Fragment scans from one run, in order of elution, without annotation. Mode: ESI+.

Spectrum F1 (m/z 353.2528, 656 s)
# mz, Height (%)
160.955, 41
166.980, 33
172.127, 37
177.030, 37
184.074, 39
228.893, 33
265.091, 35
266.914, 34
324.978, 34
353.255, 100

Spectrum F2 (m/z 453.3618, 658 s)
# mz, Height (%)
116.071, 91
159.080, 62
184.069, 75
199.133, 93
208.942, 62
338.276, 100
362.036, 73
399.856, 66
410.381, 64
436.314, 84

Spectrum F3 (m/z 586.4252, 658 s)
# mz, Height (%)
184.074, 25
199.132, 100
200.140, 28
227.090, 19
322.899, 23
343.901, 20
366.245, 19
413.152, 21
429.912, 19
523.828, 19

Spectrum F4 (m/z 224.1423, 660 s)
# mz, Height (%)
91.053, 54
93.070, 24
93.080, 14
94.074, 11
103.062, 20
119.045, 15
121.063, 23
156.996, 8
165.039, 13
165.055, 100

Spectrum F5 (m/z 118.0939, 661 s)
# mz, Height (%)
87.003, 46
87.089, 16
103.978, 11
114.073, 48
118.093, 100

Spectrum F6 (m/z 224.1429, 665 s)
# mz, Height (%)
91.055, 65
93.070, 94
103.055, 16
118.041, 10
119.048, 14
121.064, 31
122.064, 19
165.054, 100
165.066, 17
178.126, 11

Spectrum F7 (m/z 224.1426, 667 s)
# mz, Height (%)
79.056, 24
91.053, 44
92.067, 13
93.070, 58
95.050, 22
121.066, 58
165.057, 100
165.072, 26
166.060, 39
177.956, 27

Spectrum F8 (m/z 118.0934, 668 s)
# mz, Height (%)
70.092, 11
77.923, 39
89.937, 29
91.053, 100
96.952, 34
99.036, 61
115.933, 34

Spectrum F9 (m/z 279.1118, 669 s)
# mz, Height (%)
129.071, 18
149.023, 100
153.953, 58
173.051, 19
176.984, 59
178.999, 33
194.996, 27
201.042, 35
219.061, 45
259.200, 21

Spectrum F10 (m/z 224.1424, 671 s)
# mz, Height (%)
91.053, 100
93.070, 66
103.055, 12
119.044, 8
119.052, 8
121.063, 61
165.058, 96
166.061, 9
180.106, 8
183.923, 9

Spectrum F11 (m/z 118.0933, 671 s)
# mz, Height (%)
94.943, 63
96.032, 98
101.854, 73
107.952, 66
108.037, 100
109.857, 51
114.043, 88
115.962, 61

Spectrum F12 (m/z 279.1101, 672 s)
# mz, Height (%)
130.977, 25
149.027, 100
154.078, 22
171.033, 24
173.052, 27
176.984, 90
201.048, 29
203.001, 26
219.058, 78
238.045, 34
